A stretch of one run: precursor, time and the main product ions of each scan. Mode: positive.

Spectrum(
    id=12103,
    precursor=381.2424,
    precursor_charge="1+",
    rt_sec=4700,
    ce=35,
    ions={
    363.324: 9999,
    362.419: 609,
    345.200: 157,
    340.164: 141,
    336.684: 104,
    335.127: 240,
    323.270: 157,
    321.154: 158
}
)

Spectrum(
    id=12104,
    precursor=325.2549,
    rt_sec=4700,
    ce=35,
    ions={
    307.293: 5307,
    306.684: 510,
    297.168: 194,
    289.278: 422,
    283.118: 402,
    269.195: 9999,
    268.174: 3469,
    267.320: 336,
    247.215: 2043,
    243.203: 214,
    229.070: 255,
    227.205: 191,
    225.195: 451,
    213.195: 243,
    212.130: 328,
    197.053: 400,
    194.921: 195,
    185.105: 255,
    183.185: 442,
    171.019: 753,
    169.154: 485,
    157.135: 205,
    155.066: 408,
    151.192: 267,
    149.166: 219,
    145.058: 236,
    143.124: 507,
    137.038: 309,
    135.158: 350,
    131.032: 303,
    128.931: 224,
    123.034: 504,
    121.123: 300,
    117.022: 171,
    109.072: 529,
    95.010: 614
}
)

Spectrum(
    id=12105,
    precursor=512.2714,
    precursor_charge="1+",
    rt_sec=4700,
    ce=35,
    ions={
    503.401: 343,
    495.495: 428,
    494.283: 9999,
    493.479: 3547,
    491.826: 1068,
    481.327: 375,
    476.651: 1490,
    475.743: 1158,
    474.246: 479,
    468.814: 342,
    467.256: 983,
    466.274: 347,
    465.480: 698,
    452.706: 1034,
    451.433: 1988,
    449.072: 588,
    442.323: 415,
    436.369: 421,
    425.144: 434,
    414.110: 499,
    405.399: 420,
    397.344: 461,
    379.350: 939,
    365.301: 803,
    339.267: 566,
    326.344: 289,
    312.982: 1011,
    294.109: 382,
    287.217: 1396,
    282.321: 957,
    281.276: 566,
    279.317: 851,
    256.215: 1160,
    241.780: 341,
    219.280: 449,
    209.156: 421
}
)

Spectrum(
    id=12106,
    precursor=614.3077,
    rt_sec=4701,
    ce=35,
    ions={
    605.099: 1260,
    597.178: 2115,
    596.069: 9999,
    584.579: 459,
    583.684: 656,
    582.072: 1194,
    579.351: 941,
    578.277: 1380,
    577.615: 615,
    572.517: 1059,
    570.845: 446,
    568.597: 1337,
    567.281: 2189,
    556.330: 863,
    555.446: 686,
    554.638: 595,
    550.174: 454,
    542.855: 640,
    540.132: 718,
    513.337: 1059,
    509.681: 960,
    497.338: 661,
    485.405: 723,
    464.331: 466,
    457.440: 978,
    443.400: 758,
    424.947: 768,
    408.942: 1237,
    386.030: 586,
    367.183: 1000,
    344.742: 567,
    337.364: 419,
    320.267: 625,
    286.933: 651,
    269.150: 568,
    262.917: 469
}
)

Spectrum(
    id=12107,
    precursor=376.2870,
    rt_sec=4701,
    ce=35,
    ions={
    367.354: 1094,
    360.246: 1190,
    359.247: 4680,
    358.274: 9999,
    357.376: 3100,
    341.269: 4091,
    338.855: 1413,
    334.937: 1942,
    332.234: 1638,
    331.359: 981,
    329.397: 492,
    321.216: 731,
    318.359: 1140,
    315.019: 529,
    314.288: 568,
    305.367: 1531,
    291.147: 837,
    284.161: 1042,
    280.268: 516,
    272.231: 1169,
    252.113: 479,
    247.162: 635,
    241.230: 573,
    239.986: 1039,
    236.264: 1434,
    222.237: 733,
    221.203: 1434,
    196.918: 785,
    195.191: 1138,
    182.871: 482,
    177.952: 558,
    164.944: 938,
    163.168: 1219,
    151.050: 633,
    146.969: 493,
    124.165: 648
}
)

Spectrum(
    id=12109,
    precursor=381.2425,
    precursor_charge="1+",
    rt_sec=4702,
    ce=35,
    ions={
    371.658: 196,
    363.281: 9999,
    340.168: 156,
    339.422: 106,
    281.148: 101
}
)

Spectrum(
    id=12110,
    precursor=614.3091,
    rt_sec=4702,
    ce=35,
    ions={
    605.101: 1723,
    598.751: 712,
    597.291: 4499,
    596.364: 8417,
    595.609: 9999,
    590.322: 2634,
    585.392: 1024,
    581.997: 1027,
    578.637: 2313,
    577.750: 1568,
    569.630: 702,
    567.947: 1792,
    553.717: 1003,
    538.576: 1021,
    536.560: 770,
    532.806: 867,
    522.282: 759,
    521.372: 2973,
    503.521: 2035,
    496.318: 1042,
    493.573: 840,
    485.562: 1050,
    481.510: 3781,
    457.160: 2003,
    451.530: 723,
    447.406: 691,
    428.326: 720,
    425.438: 1206,
    415.154: 1011,
    395.462: 707,
    382.261: 910,
    337.032: 939,
    314.368: 783,
    299.041: 795,
    286.844: 1169,
    192.998: 1035
}
)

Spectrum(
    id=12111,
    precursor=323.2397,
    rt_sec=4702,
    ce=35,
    ions={
    314.335: 1272,
    308.286: 901,
    305.235: 9999,
    287.312: 1968,
    281.236: 953,
    277.275: 1537,
    268.323: 725,
    265.058: 640,
    247.199: 2546,
    245.204: 2510,
    241.040: 586,
    239.130: 971,
    227.223: 816,
    223.231: 808,
    211.175: 671,
    199.051: 704,
    197.068: 1337,
    195.191: 703,
    185.139: 701,
    183.111: 2086,
    171.040: 1477,
    169.172: 1412,
    166.953: 619,
    165.151: 626,
    163.158: 1001,
    157.130: 773,
    149.109: 1688,
    143.099: 723,
    135.140: 2641,
    133.112: 685,
    121.046: 942,
    119.012: 845,
    117.058: 726,
    109.097: 661,
    107.118: 841,
    95.051: 760
}
)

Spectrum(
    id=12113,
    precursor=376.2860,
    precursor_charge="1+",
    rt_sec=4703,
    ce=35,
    ions={
    367.150: 5073,
    359.430: 1450,
    358.432: 9999,
    349.430: 898,
    347.304: 615,
    346.085: 307,
    344.281: 523,
    341.307: 2761,
    335.404: 1557,
    334.740: 426,
    332.303: 1310,
    329.853: 823,
    322.379: 518,
    315.906: 927,
    314.733: 411,
    313.289: 2737,
    306.329: 316,
    304.963: 917,
    300.367: 580,
    289.934: 691,
    274.129: 316,
    272.078: 1484,
    267.044: 671,
    264.163: 328,
    255.996: 442,
    247.146: 693,
    243.054: 1526,
    239.171: 371,
    221.051: 479,
    217.093: 312,
    209.114: 449,
    204.964: 356,
    199.105: 390,
    195.120: 652,
    187.128: 610,
    135.117: 439
}
)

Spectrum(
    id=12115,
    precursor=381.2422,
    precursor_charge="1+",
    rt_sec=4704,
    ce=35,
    ions={
    363.267: 9999,
    353.246: 148,
    335.158: 228,
    323.121: 194
}
)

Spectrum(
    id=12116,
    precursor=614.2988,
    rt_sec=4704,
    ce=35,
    ions={
    597.386: 1166,
    596.623: 1443,
    595.886: 9999,
    594.738: 1014,
    593.482: 637,
    591.412: 884,
    581.854: 1026,
    578.748: 2798,
    577.222: 850,
    572.568: 1599,
    570.367: 731,
    568.327: 1708,
    559.606: 676,
    557.852: 661,
    555.091: 1366,
    553.555: 2268,
    552.585: 1600,
    524.933: 1321,
    509.335: 1313,
    506.823: 583,
    502.089: 978,
    485.313: 1277,
    475.084: 1250,
    455.497: 657,
    441.297: 632,
    425.320: 1157,
    421.262: 1511,
    418.389: 1160,
    398.352: 1359,
    381.397: 958,
    360.258: 662,
    340.087: 1177,
    331.371: 1071,
    315.766: 1263,
    299.059: 803,
    235.071: 1205
}
)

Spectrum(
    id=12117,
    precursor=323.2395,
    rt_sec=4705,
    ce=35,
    ions={
    308.293: 589,
    305.365: 9999,
    295.304: 536,
    287.340: 1388,
    281.106: 1282,
    279.250: 529,
    277.166: 754,
    263.159: 518,
    249.184: 518,
    245.143: 2080,
    241.257: 548,
    223.183: 742,
    211.174: 660,
    209.143: 588,
    205.197: 544,
    197.206: 961,
    184.963: 648,
    183.125: 1543,
    181.064: 665,
    175.190: 629,
    171.110: 842,
    169.055: 1084,
    163.097: 1086,
    161.173: 502,
    159.027: 551,
    149.034: 868,
    147.070: 855,
    143.058: 517,
    135.144: 1266,
    122.966: 867,
    121.033: 795,
    109.073: 528,
    107.051: 800,
    104.984: 586,
    95.060: 594,
    92.993: 538
}
)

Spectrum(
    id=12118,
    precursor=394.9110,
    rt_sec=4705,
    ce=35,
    ions={
    385.973: 106,
    385.339: 152,
    377.338: 9999,
    376.417: 1919,
    366.353: 163,
    363.185: 141,
    359.111: 408,
    358.174: 213,
    354.002: 100,
    353.188: 138,
    350.162: 133,
    349.378: 166,
    337.337: 215,
    334.868: 199,
    324.094: 161,
    322.992: 105,
    311.384: 118,
    301.323: 103,
    293.194: 407,
    283.220: 167,
    265.063: 101,
    259.137: 117,
    255.187: 112,
    237.277: 163,
    227.129: 262,
    225.178: 290,
    223.180: 108,
    213.207: 164,
    187.102: 151,
    164.998: 108,
    162.212: 106,
    150.197: 105,
    133.052: 194
}
)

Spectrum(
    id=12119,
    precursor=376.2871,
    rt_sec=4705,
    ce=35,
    ions={
    371.838: 621,
    366.701: 820,
    359.262: 5668,
    358.351: 9999,
    357.410: 2293,
    355.380: 699,
    354.215: 1066,
    348.275: 1330,
    341.286: 6274,
    340.416: 865,
    339.302: 2340,
    337.931: 1438,
    336.315: 1761,
    335.028: 4196,
    333.954: 648,
    324.250: 671,
    323.321: 708,
    319.719: 515,
    313.343: 5205,
    303.808: 625,
    300.011: 2113,
    298.984: 557,
    283.184: 961,
    272.143: 1382,
    268.262: 889,
    266.332: 519,
    249.912: 1243,
    220.263: 579,
    219.167: 915,
    206.805: 427,
    187.241: 438,
    180.142: 633,
    177.193: 433,
    136.868: 584,
    133.050: 449,
    125.125: 732
}
)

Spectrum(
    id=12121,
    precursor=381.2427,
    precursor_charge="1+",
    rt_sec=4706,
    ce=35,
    ions={
    373.880: 611,
    366.236: 102,
    365.319: 9999,
    363.247: 198,
    359.768: 261,
    347.354: 332,
    341.864: 779,
    340.249: 133,
    339.208: 203,
    337.381: 226,
    330.213: 114,
    325.311: 554,
    296.213: 115,
    295.109: 393,
    289.153: 319,
    282.313: 375,
    281.097: 267,
    273.152: 127,
    270.851: 124,
    268.998: 142,
    267.306: 105,
    228.079: 122,
    206.974: 100,
    174.954: 107,
    146.037: 136
}
)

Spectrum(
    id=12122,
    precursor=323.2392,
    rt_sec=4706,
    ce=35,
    ions={
    314.844: 578,
    314.165: 588,
    308.290: 623,
    305.221: 9999,
    287.284: 1771,
    277.228: 942,
    267.111: 1080,
    265.224: 1019,
    263.128: 765,
    247.293: 3862,
    245.281: 3928,
    241.240: 1145,
    239.240: 1593,
    235.209: 608,
    227.145: 999,
    213.243: 613,
    209.119: 901,
    205.246: 1099,
    197.127: 1136,
    183.112: 2297,
    181.114: 642,
    177.076: 804,
    171.073: 715,
    169.060: 942,
    163.041: 1254,
    161.022: 805,
    157.060: 973,
    152.899: 765,
    149.088: 1467,
    146.995: 910,
    142.977: 779,
    135.068: 1455,
    129.010: 865,
    106.997: 1112,
    105.105: 722,
    95.093: 1060
}
)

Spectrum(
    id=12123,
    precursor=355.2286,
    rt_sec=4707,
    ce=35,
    ions={
    337.290: 9999,
    331.881: 317,
    331.175: 293,
    326.406: 3869,
    319.185: 121,
    314.052: 1438,
    313.151: 579,
    310.325: 107,
    284.997: 174,
    267.115: 1159,
    265.333: 118,
    243.147: 258,
    239.135: 115,
    225.063: 230,
    189.195: 111,
    157.105: 166
}
)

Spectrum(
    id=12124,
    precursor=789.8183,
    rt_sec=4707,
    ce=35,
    ions={
    780.617: 1456,
    772.349: 1207,
    771.393: 9999,
    769.423: 295,
    766.063: 3935,
    753.091: 623,
    751.804: 897,
    751.199: 2008,
    748.652: 277,
    742.797: 279,
    736.620: 536,
    734.231: 439,
    732.765: 562,
    731.561: 778,
    727.871: 917,
    713.300: 415,
    707.574: 1970,
    643.409: 745,
    636.677: 1351,
    629.515: 294,
    624.220: 406,
    581.329: 727,
    548.079: 524,
    540.584: 951,
    507.012: 907,
    503.611: 676,
    502.575: 813,
    492.368: 522,
    489.387: 589,
    445.248: 948,
    432.896: 262,
    429.348: 937,
    404.285: 470,
    364.140: 1072,
    351.229: 641,
    256.107: 263
}
)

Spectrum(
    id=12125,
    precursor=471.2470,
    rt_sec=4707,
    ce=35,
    ions={
    462.384: 244,
    456.273: 230,
    453.704: 943,
    453.084: 2143,
    450.040: 457,
    447.806: 2258,
    446.718: 1089,
    443.212: 210,
    430.107: 9999,
    428.484: 251,
    427.056: 405,
    425.991: 407,
    425.069: 975,
    415.654: 175,
    414.876: 358,
    413.492: 168,
    412.026: 460,
    401.444: 177,
    386.163: 178,
    384.236: 579,
    383.265: 175,
    377.360: 171,
    372.948: 259,
    321.100: 223,
    314.020: 179,
    286.009: 221,
    281.102: 191,
    257.913: 208,
    248.043: 406,
    239.203: 385,
    234.088: 293,
    220.223: 167,
    217.904: 5766,
    206.033: 250,
    194.948: 459,
    176.876: 703
}
)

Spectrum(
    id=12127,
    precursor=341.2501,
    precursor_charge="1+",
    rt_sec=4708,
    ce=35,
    ions={
    323.282: 9999,
    313.337: 120,
    305.293: 281,
    299.238: 149,
    247.292: 632,
    245.215: 154,
    231.241: 112,
    217.091: 202,
    205.189: 112,
    189.096: 113,
    187.142: 112,
    175.011: 122,
    173.078: 108,
    163.135: 103,
    161.007: 198,
    149.126: 233,
    147.028: 198,
    135.087: 329,
    120.954: 226,
    109.059: 185
}
)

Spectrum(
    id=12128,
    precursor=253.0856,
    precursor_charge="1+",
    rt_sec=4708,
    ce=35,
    ions={
    251.124: 173,
    239.083: 193,
    238.198: 1924,
    237.163: 224,
    235.270: 3466,
    231.914: 482,
    226.102: 151,
    225.063: 1903,
    217.170: 189,
    211.844: 402,
    207.118: 182,
    196.919: 1244,
    195.173: 551,
    193.167: 320,
    191.195: 171,
    189.179: 166,
    185.084: 304,
    179.028: 592,
    176.971: 337,
    169.195: 178,
    167.104: 341,
    161.117: 417,
    156.963: 155,
    152.991: 186,
    152.065: 994,
    151.002: 9999,
    146.894: 152,
    130.071: 369,
    129.126: 958,
    123.159: 683,
    120.963: 187,
    108.844: 207,
    106.943: 226,
    98.931: 216,
    94.993: 419,
    76.921: 267
}
)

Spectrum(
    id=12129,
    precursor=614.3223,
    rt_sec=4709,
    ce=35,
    ions={
    611.732: 1720,
    597.443: 2293,
    596.217: 9999,
    595.292: 9296,
    582.937: 862,
    582.035: 3591,
    577.542: 1621,
    576.821: 986,
    572.698: 2910,
    568.400: 2431,
    558.516: 980,
    552.021: 993,
    527.439: 1025,
    513.399: 1084,
    508.295: 899,
    506.545: 912,
    497.174: 908,
    467.840: 1033,
    444.310: 894,
    440.226: 1028,
    430.273: 1504,
    417.770: 2024,
    401.023: 1189,
    397.986: 1636,
    396.404: 1529,
    371.344: 1938,
    361.144: 1285,
    336.791: 1378,
    335.707: 1473,
    331.232: 1442,
    326.307: 1307,
    325.053: 891,
    309.226: 1001,
    307.284: 2357,
    302.128: 1135,
    227.067: 1378
}
)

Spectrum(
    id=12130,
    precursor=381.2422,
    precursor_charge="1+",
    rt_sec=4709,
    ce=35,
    ions={
    373.903: 139,
    365.378: 9999,
    364.442: 2474,
    359.847: 309,
    354.376: 458,
    347.432: 322,
    341.759: 606,
    339.347: 228,
    337.286: 138,
    323.335: 267,
    319.958: 106,
    311.211: 373,
    309.281: 166,
    305.972: 101,
    295.346: 186,
    269.221: 423,
    255.307: 207,
    253.225: 187,
    227.121: 128,
    219.158: 184,
    206.959: 128,
    197.123: 128,
    181.199: 112,
    152.882: 133
}
)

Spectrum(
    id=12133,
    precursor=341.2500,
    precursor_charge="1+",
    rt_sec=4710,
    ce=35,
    ions={
    323.244: 9999,
    305.280: 230,
    299.299: 110,
    245.263: 121,
    231.220: 190,
    217.183: 165,
    189.101: 149,
    187.125: 120,
    175.016: 108,
    161.081: 159,
    149.094: 247,
    146.951: 197,
    135.147: 391,
    123.029: 140,
    121.122: 370,
    109.036: 219,
    107.041: 115
}
)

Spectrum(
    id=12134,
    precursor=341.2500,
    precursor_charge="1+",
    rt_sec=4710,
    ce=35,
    ions={
    325.318: 9999,
    307.353: 415
}
)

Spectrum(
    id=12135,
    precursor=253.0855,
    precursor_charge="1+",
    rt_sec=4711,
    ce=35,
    ions={
    238.049: 1179,
    235.253: 4367,
    234.273: 413,
    232.042: 286,
    226.169: 319,
    225.052: 2137,
    223.160: 216,
    217.060: 1186,
    212.022: 195,
    210.952: 198,
    207.149: 901,
    197.106: 320,
    195.118: 593,
    193.187: 347,
    192.042: 306,
    191.099: 496,
    189.051: 597,
    185.193: 547,
    183.029: 327,
    179.096: 327,
    174.830: 568,
    169.140: 594,
    164.800: 372,
    159.047: 241,
    153.966: 230,
    152.145: 981,
    151.035: 9999,
    149.026: 290,
    137.045: 314,
    129.046: 576,
    123.120: 219,
    121.110: 518,
    119.020: 220,
    105.023: 234,
    103.106: 257,
    94.909: 244
}
)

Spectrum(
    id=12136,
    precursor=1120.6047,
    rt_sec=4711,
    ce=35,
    ions={
    1116.959: 4201,
    1111.892: 5273,
    1103.084: 9999,
    1100.573: 2693,
    1020.738: 6782,
    1019.003: 2064,
    990.437: 7299,
    988.264: 8603,
    983.797: 8061,
    975.585: 1412,
    930.081: 1411,
    922.812: 861,
    890.090: 1185,
    829.347: 3554,
    807.709: 1637,
    777.968: 3335,
    729.374: 3552,
    462.009: 4382,
    343.128: 3120
}
)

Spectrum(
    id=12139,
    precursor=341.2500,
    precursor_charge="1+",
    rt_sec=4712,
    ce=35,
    ions={
    323.229: 9999,
    305.280: 278,
    299.095: 144,
    247.285: 524,
    245.220: 179,
    231.152: 255,
    217.121: 182,
    189.114: 141,
    175.093: 120,
    163.006: 182,
    161.120: 342,
    149.125: 217,
    146.957: 170,
    143.069: 113,
    135.092: 480,
    122.993: 175,
    121.019: 499,
    108.979: 205,
    106.987: 119
}
)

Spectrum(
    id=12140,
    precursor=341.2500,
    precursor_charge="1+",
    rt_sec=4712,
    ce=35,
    ions={
    325.309: 9999,
    307.221: 379,
    269.150: 117,
    247.261: 159
}
)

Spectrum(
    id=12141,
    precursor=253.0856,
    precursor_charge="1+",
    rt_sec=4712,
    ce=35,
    ions={
    250.972: 164,
    239.217: 277,
    237.991: 1601,
    236.980: 195,
    235.161: 2693,
    226.267: 266,
    225.183: 1681,
    224.040: 295,
    217.201: 434,
    212.149: 591,
    210.890: 621,
    209.178: 334,
    207.158: 249,
    197.202: 524,
    195.039: 373,
    193.187: 297,
    185.055: 277,
    180.920: 136,
    179.058: 252,
    176.855: 377,
    175.052: 464,
    166.997: 304,
    165.192: 349,
    155.156: 246,
    154.183: 188,
    153.182: 212,
    151.975: 680,
    150.976: 9999,
    137.092: 180,
    132.999: 235,
    129.033: 1245,
    124.895: 154,
    123.084: 133,
    94.938: 179,
    79.013: 169,
    76.899: 137
}
)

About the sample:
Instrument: LTQ-FT (Thermo Fisher Scientific)
Run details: blank injection
Dataset: LC-MS analysis of parsley
